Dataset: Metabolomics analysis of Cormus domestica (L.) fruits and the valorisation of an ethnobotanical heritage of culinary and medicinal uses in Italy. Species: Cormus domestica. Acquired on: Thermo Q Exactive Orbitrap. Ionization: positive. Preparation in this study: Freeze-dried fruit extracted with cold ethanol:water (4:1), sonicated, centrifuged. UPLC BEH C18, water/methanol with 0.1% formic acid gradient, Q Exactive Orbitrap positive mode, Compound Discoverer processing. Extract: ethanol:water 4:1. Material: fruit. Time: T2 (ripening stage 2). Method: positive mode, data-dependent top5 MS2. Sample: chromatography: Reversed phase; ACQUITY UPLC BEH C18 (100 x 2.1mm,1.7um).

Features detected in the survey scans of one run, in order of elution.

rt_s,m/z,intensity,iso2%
643,195.122,6.7e5,-
643,76.064,4.6e6,-
643,247.242,3.9e6,-
643,70.568,3.6e6,-
643,434.219,3.2e6,-
643,384.205,2.2e6,-
643,73.239,2.0e6,-
643,381.207,1.8e6,-
643,502.207,1.6e6,-
643,677.480,1.1e6,-
643,341.157,1.1e6,-
643,161.096,7.7e5,-
643,721.506,6.1e5,-
644,313.320,5.9e6,-
644,341.353,5.7e6,-
644,350.253,4.5e6,-
644,382.203,3.5e6,-
644,356.279,3.3e6,-
644,440.236,3.3e6,-
644,382.279,3.1e6,-
644,394.193,3.1e6,-
644,484.324,2.9e6,-
644,633.454,1.6e6,-
644,383.204,1.6e6,-
644,83.085,1.2e6,-
644,546.405,1.2e6,-
645,447.344,2.1e6,-
646,203.042,6.7e5,-
647,145.049,3.4e6,-
647,347.255,1.7e6,-
647,293.247,6.0e5,-
648,249.185,7.0e6,-
648,361.235,5.3e6,-
648,325.211,2.7e6,-
648,466.534,2.1e6,-
648,384.310,1.4e6,-
648,149.023,1.3e6,-
648,265.180,1.2e6,-
648,135.080,1.2e6,-
648,400.305,1.2e6,-
648,159.117,7.1e5,-
649,483.380,2.2e6,-
649,203.045,7.1e5,-
650,308.295,5.5e6,-
650,325.271,3.1e6,-
650,377.302,8.3e5,-
651,408.308,4.9e6,-
651,509.360,2.5e6,-
651,228.196,2.3e6,-
651,250.177,1.8e6,-
651,473.396,6.7e5,-
651,367.282,1.9e6,-
651,141.958,1.1e6,-
652,104.107,2.9e6,-
652,475.412,1.3e6,-
652,162.991,8.0e5,-
652,503.407,6.7e5,-
653,406.329,1.6e6,-
653,377.211,1.1e6,-
654,296.295,6.1e6,-
654,323.255,2.5e6,-
654,305.245,1.1e6,-
655,339.287,6.2e5,-
656,417.370,1.7e6,-
656,149.023,1.5e6,-
657,349.271,2.1e6,-
657,149.007,6.0e5,-
658,429.276,1.5e6,-
658,408.347,1.3e6,-
658,162.992,8.2e5,-
659,447.380,1.1e6,-
659,508.581,1.6e6,-
660,337.271,1.3e6,-
661,367.215,1.2e6,-
662,353.236,1.7e6,-
663,464.373,6.9e6,-
663,279.159,5.7e6,-
663,475.236,4.2e6,-
663,422.326,2.8e6,-
663,478.388,1.3e6,-
663,593.329,9.4e5,-
663,409.271,7.3e6,-
663,455.268,6.8e6,-
663,430.388,4.1e6,-
663,259.190,3.2e6,-
663,143.070,1.9e6,-
663,439.290,1.5e6,-
663,273.206,1.2e6,-
663,101.060,9.1e5,-
663,363.287,7.4e5,-
663,115.075,6.8e5,-
664,203.042,7.1e5,-
665,548.612,8.6e5,-
666,605.438,4.9e6,-
666,536.612,2.0e6,-
666,141.958,1.2e6,-
666,391.228,8.1e5,-
667,449.289,7.2e6,-
667,487.245,9.9e5,-
670,162.991,8.8e5,-
671,140.068,6.1e5,-
672,324.326,4.7e6,-
672,346.308,3.1e6,-
672,192.086,6.1e5,-
674,203.049,2.2e6,-
674,141.958,1.0e6,-
675,149.023,2.1e6,-
675,312.326,1.8e6,-
675,350.341,1.6e6,-
676,334.308,1.7e6,-
677,457.271,1.8e6,-
677,478.389,1.8e6,-
677,831.574,6.6e5,-
677,492.404,6.3e5,-
678,206.071,1.6e6,-
678,464.373,1.4e6,-
678,203.062,6.5e5,-
678,149.006,6.5e5,-
678,509.285,6.4e5,-
680,433.330,7.5e5,-
681,455.313,3.7e6,-
682,141.958,9.9e5,-
684,203.049,2.6e6,-
684,203.043,9.6e5,-
684,149.006,6.8e5,-
685,149.023,1.9e6,-
685,116.981,6.0e5,-
685,172.988,7.5e5,-
686,225.034,1.9e6,-
686,128.143,6.6e5,-
687,425.360,8.2e5,-
689,141.958,1.1e6,-
690,427.378,6.2e6,-
690,465.334,2.7e6,-
690,352.357,2.2e6,-
690,444.404,1.8e6,-
691,231.084,8.1e5,-
692,447.344,3.1e6,-
693,469.328,3.3e6,-
694,394.346,2.7e6,-
694,465.334,1.3e6,-
695,135.003,8.7e5,-
696,149.018,6.9e5,-
697,441.333,1.9e6,-
698,271.040,7.3e5,-
704,469.328,1.6e6,-
704,610.184,4.5e6,-
704,149.006,7.9e5,-
708,149.023,1.7e6,-
708,659.521,8.9e5,-
709,141.958,1.1e6,-
711,136.073,6.1e5,-
712,657.506,1.1e6,-
713,203.044,8.6e5,-
713,183.063,7.9e5,-
715,149.023,1.5e6,-
715,116.990,6.4e5,-
719,893.698,1.9e6,27
719,917.699,1.4e6,-
719,141.958,9.6e5,-
720,149.023,1.6e6,-
720,872.769,8.2e5,-
722,637.368,6.3e6,-
722,592.457,5.4e6,-
722,585.355,4.5e6,-
722,620.488,2.3e6,-
722,631.351,1.4e6,-
722,959.656,9.7e5,-
722,939.688,8.6e5,-
722,325.203,8.3e5,-
722,116.981,7.2e5,-
723,663.453,4.3e6,-
723,722.527,3.4e6,-
723,513.370,3.1e6,-
723,492.441,2.2e6,-
723,736.542,1.3e6,-
723,896.769,7.7e5,-
725,880.736,6.9e5,-
727,141.958,7.8e5,-
727,223.094,6.2e5,-
728,145.049,1.9e6,-
729,659.521,6.5e5,-
732,305.157,9.7e5,-
732,149.006,9.1e5,-
734,149.023,1.7e6,-
734,116.990,6.0e5,-
734,430.913,3.5e6,-
734,116.107,2.9e6,-
734,131.162,1.3e6,-
736,108.081,8.3e5,-
736,353.145,7.7e5,-
737,141.958,8.8e5,-
737,89.115,8.4e5,-
738,149.007,9.2e5,-
738,149.006,9.0e5,-
738,203.043,8.1e5,-
738,149.023,1.6e6,-
739,906.750,9.9e5,-
739,203.044,8.4e5,-
740,898.785,1.6e6,-
